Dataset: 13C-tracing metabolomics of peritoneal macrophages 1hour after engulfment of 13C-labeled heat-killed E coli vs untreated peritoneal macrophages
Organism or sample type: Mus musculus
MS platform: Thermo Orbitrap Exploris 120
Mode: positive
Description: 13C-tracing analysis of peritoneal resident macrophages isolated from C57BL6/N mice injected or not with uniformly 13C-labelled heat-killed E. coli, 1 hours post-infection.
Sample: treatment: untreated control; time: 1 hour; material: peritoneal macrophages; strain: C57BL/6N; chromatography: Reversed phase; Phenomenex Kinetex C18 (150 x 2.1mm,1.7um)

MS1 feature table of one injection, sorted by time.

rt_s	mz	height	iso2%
137	294.264	1.0e5	-
137	138.066	8.9e4	-
137	366.307	7.8e4	-
137	112.519	6.4e4	-
137	408.349	6.0e4	-
137	181.159	5.6e4	-
138	241.177	2.3e5	-
138	115.050	2.2e5	-
138	444.405	2.0e5	-
138	109.076	1.2e5	-
138	219.195	1.2e5	-
138	407.756	1.1e5	-
138	406.338	8.0e4	-
138	330.180	5.9e4	-
138	141.983	5.5e4	-
138	459.330	4.9e4	-
138	530.288	5.9e5	-
138	200.201	1.8e5	-
138	111.522	1.1e5	-
138	552.270	1.0e5	-
138	311.176	7.6e4	-
138	221.117	6.5e4	-
138	797.085	5.6e4	-
138	637.469	2.6e5	-
138	249.185	2.3e5	-
138	204.138	1.7e5	-
138	642.424	1.2e5	-
138	394.338	1.2e5	-
138	353.801	6.4e4	-
138	639.946	3.1e5	-
138	300.290	1.6e5	-
138	154.097	5.2e4	-
139	87.092	1.0e6	-
139	124.087	1.0e6	-
139	128.118	9.7e5	-
139	101.071	8.3e5	-
139	126.103	8.0e5	-
139	97.076	7.0e5	-
139	112.087	5.3e5	-
139	122.071	3.5e5	-
139	99.092	2.6e5	-
139	138.103	2.2e5	-
139	702.214	2.1e5	44
139	113.108	2.1e5	-
139	129.066	1.9e5	-
139	103.087	1.9e5	-
139	265.144	1.8e5	-
139	76.039	1.6e5	-
139	140.118	1.6e5	-
139	131.082	1.4e5	-
139	708.490	1.4e5	-
139	84.064	1.2e5	-
139	70.065	9.1e4	-
139	119.082	8.5e4	-
139	713.445	8.0e4	-
139	127.087	5.6e4	-
139	180.990	4.9e4	-
139	664.464	2.1e5	-
139	357.301	2.0e5	-
139	707.169	1.4e5	40
139	669.419	1.2e5	-
139	413.288	5.0e4	-
139	365.136	6.7e5	-
139	335.219	5.4e5	15
139	111.522	1.4e5	-
139	330.264	1.2e5	-
139	763.531	5.0e4	-
140	162.104	4.3e5	-
140	209.154	4.1e5	-
140	620.437	2.6e5	-
140	165.113	2.3e5	-
140	625.393	1.7e5	-
140	163.075	1.3e5	-
140	175.098	9.2e4	-
140	343.154	8.2e4	-
140	181.145	7.8e4	-
140	167.093	7.7e4	-
140	180.124	7.6e4	-
140	99.056	9.9e5	-
140	113.071	9.1e5	-
140	311.219	5.9e5	-
140	401.341	4.9e5	-
140	576.411	3.5e5	-
140	398.842	2.6e5	-
140	581.366	2.0e5	-
140	730.575	1.9e5	-
140	334.295	1.3e5	-
140	289.237	1.2e5	-
140	609.340	9.7e4	-
140	150.103	8.6e4	-
140	145.122	8.6e4	-
140	445.256	8.1e4	-
140	384.324	7.8e4	-
140	192.084	5.9e4	-
140	400.338	5.9e4	-
140	295.227	5.3e4	-
140	170.093	5.0e4	-
140	88.112	1.1e6	-
140	444.309	5.8e5	-
140	617.933	3.8e5	-
140	532.385	3.6e5	-
140	615.455	3.5e5	-
140	620.411	1.5e5	-
140	660.490	1.4e5	-
140	665.445	8.6e4	-
140	136.022	6.9e4	-
140	437.206	6.5e4	-
140	112.520	6.0e4	-
140	798.599	5.5e4	-
140	383.204	4.5e5	-
140	537.340	2.2e5	-
140	361.222	1.2e5	-
140	795.069	5.6e4	-
140	408.354	5.3e4	-
141	221.154	8.0e5	-
141	282.279	4.1e5	-
141	493.314	3.5e5	-
141	616.463	2.6e5	-
141	488.358	2.2e5	-
141	322.272	1.5e5	-
141	371.277	5.7e4	-
141	449.287	3.9e5	-
141	577.393	2.4e5	-
141	444.332	1.8e5	-
141	400.306	1.6e5	-
141	556.304	1.3e5	-
141	228.232	1.1e5	-
141	415.210	5.5e4	-
141	405.261	4.0e5	-
141	572.437	3.5e5	-
141	361.235	2.2e5	-
141	111.522	1.3e5	-
141	356.280	9.8e4	-
141	528.411	4.9e5	-
141	533.366	3.5e5	-
142	233.190	2.3e5	-
142	707.915	7.1e4	-
142	484.385	8.1e5	-
142	489.340	5.9e5	-
142	595.920	4.4e5	-
142	593.442	3.6e5	-
142	110.522	2.2e5	-
142	598.398	1.7e5	-
142	685.902	1.2e5	-
142	353.299	1.1e5	-
142	683.424	8.6e4	-
142	408.349	7.6e4	-
142	108.068	6.7e4	-
142	506.288	6.4e4	-
142	279.159	1.2e6	-
142	445.314	9.4e5	-
142	440.358	8.5e5	-
142	149.023	4.4e5	-
142	468.390	9.8e4	-
142	258.243	8.4e4	-
143	205.086	1.5e5	-
143	424.363	1.3e5	-
143	663.889	9.4e4	-
143	661.411	9.1e4	-
143	396.332	9.8e5	-
143	641.875	1.5e5	-
143	379.305	1.2e5	-
143	639.398	9.6e4	-
143	291.229	9.0e4	-
143	444.291	5.5e4	-
143	352.306	7.3e5	-
143	335.279	4.1e5	-
143	388.394	2.0e5	-
143	380.337	1.8e5	-
143	619.863	1.5e5	-
143	617.385	9.9e4	-
143	504.826	7.2e4	-
143	502.348	7.0e4	-
143	797.085	5.3e4	-
143	821.625	5.1e4	-
143	110.071	9.3e5	-
143	128.118	7.0e5	-
143	97.076	5.9e5	-
143	308.280	4.9e5	-
143	291.253	4.3e5	-
143	769.558	3.7e5	-
143	764.523	2.3e5	-
143	336.311	1.7e5	-
143	576.385	1.6e5	-
143	762.505	1.2e5	-
143	70.065	1.1e5	-
143	98.072	9.9e4	-
143	115.087	8.7e4	-
143	595.372	8.6e4	-
143	101.108	7.9e4	-
143	125.107	7.8e4	-
143	154.134	7.5e4	-
143	502.839	6.6e4	-
143	480.826	6.1e4	-
144	99.056	1.0e6	-
144	124.087	9.8e5	-
144	113.071	7.3e5	-
144	101.071	6.3e5	-
144	111.092	5.1e5	-
144	321.167	2.6e5	-
144	167.129	2.0e5	-
144	123.079	1.5e5	-
144	482.813	1.3e5	-
144	597.849	1.2e5	-
144	129.066	1.2e5	-
144	269.208	1.2e5	-
144	142.098	8.3e4	-
144	758.062	7.5e4	-
144	96.068	6.8e4	-
144	772.078	5.0e4	-
144	775.641	4.9e4	-
144	573.907	5.0e5	-
144	343.148	2.6e5	-
144	460.800	1.2e5	-
144	571.429	5.2e5	-
144	110.522	1.8e5	-
144	575.836	1.1e5	-
144	573.358	9.7e4	-
144	399.343	5.6e4	-
144	445.120	2.7e5	23
144	574.910	1.3e5	-
144	796.077	8.3e4	-
144	553.823	7.2e4	-
144	771.070	5.8e4	-
144	443.241	5.7e4	-
145	467.102	4.7e5	19
145	235.169	1.8e5	-
145	353.139	1.5e5	-
145	436.799	6.1e4	-
145	790.577	5.2e4	-
145	375.120	3.3e5	-
145	836.670	1.3e5	-
145	815.514	6.4e4	-
145	399.850	5.4e4	-
145	377.116	4.9e4	-
145	371.183	2.7e5	-
145	771.488	9.3e4	-
145	394.840	5.6e4	-
146	195.174	8.7e4	-
146	770.061	5.3e4	-
146	722.506	2.5e5	-
146	554.372	2.0e5	-
146	727.461	1.7e5	-
146	788.521	7.1e4	-
146	111.092	6.4e5	-
146	551.894	5.5e5	-
146	113.108	2.1e5	-
146	299.258	1.3e5	-
146	717.455	7.5e4	-
146	549.416	5.0e5	-
146	766.539	4.0e5	-
146	678.479	3.8e5	12
146	683.435	2.0e5	24
146	399.348	1.1e5	-
146	140.068	6.1e4	-
146	817.592	5.0e4	-
147	768.554	6.6e5	-
147	730.539	6.1e5	-
147	790.538	3.2e5	-
147	752.522	1.7e5	-
147	448.291	1.6e5	-
147	399.272	1.3e5	-
147	753.588	5.8e4	-
147	164.143	5.0e4	-
147	634.453	4.7e5	12
147	639.408	2.5e5	-
147	630.479	1.7e5	-
147	355.246	9.8e4	-
147	850.555	7.5e4	-
147	207.174	5.5e4	-
147	90.977	8.1e5	-
147	85.076	6.3e5	-
147	226.951	3.3e5	-
147	399.358	1.9e5	-
147	812.520	5.6e4	-
147	361.271	5.2e4	-
147	590.427	4.4e5	-
147	595.382	2.6e5	-
147	421.340	7.0e4	-
147	408.354	5.1e4	-
148	110.071	1.2e6	-
148	111.092	1.1e6	-
148	99.056	1.1e6	-
148	101.071	1.1e6	-
148	113.071	1.0e6	-
148	112.087	9.0e5	-
148	153.113	7.7e5	-
148	151.098	4.5e5	-
148	99.092	4.5e5	-
148	138.103	4.0e5	-
148	113.108	4.0e5	-
148	167.129	3.4e5	-
148	155.129	3.3e5	-
148	551.356	3.1e5	-
148	169.145	2.0e5	-
148	114.103	2.0e5	-
148	586.453	1.7e5	-
148	115.087	1.6e5	-
148	154.134	1.3e5	-
148	591.408	9.0e4	-
148	181.145	8.5e4	-
148	190.109	8.1e4	-
148	208.156	6.5e4	-
148	166.097	5.9e4	-
148	536.504	4.8e4	-
148	546.400	4.6e5	-
148	532.358	2.5e5	-
148	843.515	5.8e4	-
148	86.097	4.9e4	-
148	529.881	6.7e5	-
148	527.403	5.0e5	-
148	507.329	3.8e5	-
148	502.374	3.3e5	-
148	542.427	2.6e5	-
148	547.382	1.3e5	-
148	463.303	5.0e5	-
148	498.400	3.3e5	-
148	458.348	2.7e5	-
148	503.356	2.3e5	-
148	328.321	1.3e5	-
148	110.522	8.6e4	-
148	442.353	5.2e4	-
149	190.135	6.0e5	-
149	419.277	5.0e5	-
149	507.272	3.8e5	-
149	502.316	2.2e5	-
149	414.321	2.0e5	-
149	530.348	1.6e5	-
149	485.290	1.5e5	-
149	214.217	1.2e5	-
149	399.214	5.5e4	-
149	459.329	3.9e5	-
149	454.374	2.9e5	-
149	375.251	2.1e5	-
149	370.295	8.4e4	-
149	670.947	5.8e4	-
149	668.469	4.9e4	-
150	415.303	6.4e5	-
150	410.348	3.0e5	-
150	429.319	5.1e4	-
150	99.056	6.6e5	-
150	113.071	6.1e5	-
150	349.295	1.6e5	-
150	443.240	8.7e4	-
150	394.353	6.6e4	-
150	371.277	6.8e5	-
150	507.867	4.8e5	-
150	485.113	4.6e5	20
150	505.390	3.0e5	-
150	463.131	3.0e5	-
150	366.321	2.9e5	-
150	445.120	2.1e5	-
150	480.157	1.7e5	-
150	509.847	7.5e4	-
150	341.266	7.4e4	-
150	297.082	6.8e4	-
150	221.154	5.4e4	-
150	531.860	5.4e4	-
150	327.251	9.4e5	-
150	340.394	4.9e5	-
150	510.345	2.2e5	-
150	322.295	1.9e5	-
150	305.269	1.6e5	-
150	648.933	7.9e4	-
150	350.327	7.1e4	-
150	646.456	6.8e4	-
151	624.443	9.6e4	-
151	487.833	8.7e4	-
151	626.920	8.6e4	-
151	283.224	2.0e5	-
151	604.907	1.3e5	-
151	110.522	1.1e5	-
151	270.279	1.0e5	-
151	607.385	5.6e4	-
151	311.126	4.7e5	-
151	582.894	1.3e5	-
151	602.429	1.2e5	-
151	465.820	8.2e4	-
151	204.124	5.2e4	-
152	580.416	1.5e5	-
152	228.232	1.1e5	-
152	558.905	1.0e5	-
152	379.114	9.1e4	-
152	443.807	8.1e4	-
152	463.343	7.6e4	-
152	383.277	3.7e5	-
152	560.881	1.5e5	-
152	406.353	1.4e5	-
152	311.219	9.4e4	-
152	585.372	4.9e4	-
152	488.332	1.6e5	-
152	111.522	1.0e5	-
152	361.295	7.7e4	-
153	110.071	9.1e5	-
153	111.092	6.4e5	-
153	485.854	3.6e5	-
153	483.377	1.7e5	-
153	538.868	1.6e5	-
153	536.390	1.3e5	-
153	558.403	1.3e5	-
